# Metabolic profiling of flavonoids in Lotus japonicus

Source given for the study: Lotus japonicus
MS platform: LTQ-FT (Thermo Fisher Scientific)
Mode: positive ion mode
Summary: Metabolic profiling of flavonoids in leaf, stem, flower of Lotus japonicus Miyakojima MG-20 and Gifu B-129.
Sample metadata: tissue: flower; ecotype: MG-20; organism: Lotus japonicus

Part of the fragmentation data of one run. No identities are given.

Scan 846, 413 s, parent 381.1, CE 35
312.0|100
290.2|21
313.0|14
314.0|9

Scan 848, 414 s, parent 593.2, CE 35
447.2|100
284.8|87
461.0|86
440.9|30
443.0|24
429.2|23
308.9|18
448.3|16
311.1|15
405.0|15
329.0|15
574.9|12
460.3|10
416.8|8
412.9|7
249.1|6
394.8|6
574.2|5
422.5|4
363.0|4

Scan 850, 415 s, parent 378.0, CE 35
310.0|100
309.2|20
310.9|12
308.1|6

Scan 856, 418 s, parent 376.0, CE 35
308.0|100
309.0|12

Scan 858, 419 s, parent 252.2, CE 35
207.1|100
208.2|9
175.1|4

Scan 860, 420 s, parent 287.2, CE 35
278.2|100
269.0|72
191.1|52
268.1|46
279.2|44
198.0|43
270.0|41
171.3|39
206.9|37
206.0|34
244.2|25
182.2|24
144.0|20
186.0|20
160.3|19
207.6|17
199.1|15
257.1|13
277.0|13
221.1|13
174.9|13
241.1|12
273.2|11
251.0|10
242.5|10
230.3|10
225.2|10
265.4|10
187.1|9
216.1|9
128.1|7
126.4|7
161.2|7
166.2|7
266.9|7
227.4|7

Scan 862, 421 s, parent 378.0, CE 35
310.0|100
309.2|24
311.0|13

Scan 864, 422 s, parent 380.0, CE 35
312.0|100
311.0|44
310.0|17
313.1|11

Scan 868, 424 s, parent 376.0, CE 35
308.0|100
309.0|12

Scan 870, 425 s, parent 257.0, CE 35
160.0|100
229.0|14
177.9|8
161.1|7
162.0|7
257.1|4

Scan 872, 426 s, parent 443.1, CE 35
233.1|100
407.0|8

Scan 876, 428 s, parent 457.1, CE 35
233.1|100
247.0|20
439.1|5
421.0|4

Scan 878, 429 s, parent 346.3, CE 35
215.1|100
245.1|26
187.1|24
328.2|19
132.1|11
327.1|11
216.0|9
302.1|8
171.1|8
136.0|5
329.2|4

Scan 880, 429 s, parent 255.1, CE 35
123.0|100
124.0|23

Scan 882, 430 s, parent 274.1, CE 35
230.2|100
155.1|60
256.2|33
199.2|30
257.2|14
231.2|14
157.1|9
212.3|9
159.0|9
126.1|9
156.1|7
171.3|7
98.1|6
201.1|5
217.1|4
185.1|4

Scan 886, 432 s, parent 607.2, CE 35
284.9|100
474.9|93
322.9|39
456.7|37
342.8|30
325.1|27
588.8|23
416.8|22
474.2|15
454.7|13
457.4|12
444.2|11
437.0|9
445.1|9
418.6|8
326.8|8
404.9|8
395.5|7
450.1|7
560.9|6
590.0|6
363.1|6
356.8|6
488.7|6
230.9|5
587.1|5
403.2|5
269.0|5
386.5|5
465.6|5
276.8|5
255.0|4
402.1|4
401.0|4

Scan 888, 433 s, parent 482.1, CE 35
308.1|100
353.0|60
179.0|14
309.1|11
354.1|7
407.1|5

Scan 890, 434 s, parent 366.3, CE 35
249.1|100
205.2|14
250.1|7

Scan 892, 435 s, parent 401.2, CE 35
201.2|100

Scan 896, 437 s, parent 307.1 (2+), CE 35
355.1|100
298.5|93
130.1|89
275.6|68
484.0|59
269.8|39
242.7|36
299.3|34
538.1|15
356.1|15
179.0|14
409.1|12
357.1|9
131.1|8
162.2|6
485.1|6
289.0|5
381.0|5
243.9|5
233.1|4
290.2|4

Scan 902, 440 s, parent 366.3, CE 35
249.0|100

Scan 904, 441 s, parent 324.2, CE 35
207.0|100
118.1|41
268.2|11
208.1|6

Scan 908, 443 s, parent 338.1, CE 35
118.1|100
308.1|16

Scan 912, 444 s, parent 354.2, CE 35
118.0|100

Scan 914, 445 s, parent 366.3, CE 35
249.1|100
250.1|5

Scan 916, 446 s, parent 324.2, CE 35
207.1|100
118.1|40
268.1|8
208.2|6

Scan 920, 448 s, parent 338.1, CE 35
118.1|100
308.1|17
249.0|4

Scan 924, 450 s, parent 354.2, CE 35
118.0|100

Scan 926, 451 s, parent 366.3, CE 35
249.0|100
250.1|5

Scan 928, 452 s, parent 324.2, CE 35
207.1|100
118.1|41
268.2|9
208.1|5

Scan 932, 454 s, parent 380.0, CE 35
312.0|100
219.1|60
311.0|42
309.9|16
313.0|12
202.1|6
363.0|5

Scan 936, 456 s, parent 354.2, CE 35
118.0|100
335.0|9
258.2|7
287.1|5

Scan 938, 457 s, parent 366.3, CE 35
249.0|100
250.2|5

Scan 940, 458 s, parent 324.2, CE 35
207.1|100
118.1|44
268.2|16
208.0|6
304.9|4
261.1|4

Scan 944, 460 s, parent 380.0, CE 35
311.9|100
219.1|49
311.0|39
310.0|19
312.9|13
202.2|6

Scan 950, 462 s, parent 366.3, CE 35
249.1|100
250.1|5

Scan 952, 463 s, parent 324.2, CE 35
207.1|100
118.1|41
268.2|28
304.9|9
261.0|8
208.1|7
279.0|5
269.3|5
232.9|4
276.9|4

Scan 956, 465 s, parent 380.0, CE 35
312.0|100
311.0|39
219.1|33
310.0|18
313.0|9

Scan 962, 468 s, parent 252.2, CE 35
207.0|100
184.1|13
154.3|13
208.1|11

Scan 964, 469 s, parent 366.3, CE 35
249.0|100
203.0|15
347.0|9
185.1|7
349.1|4
250.1|4
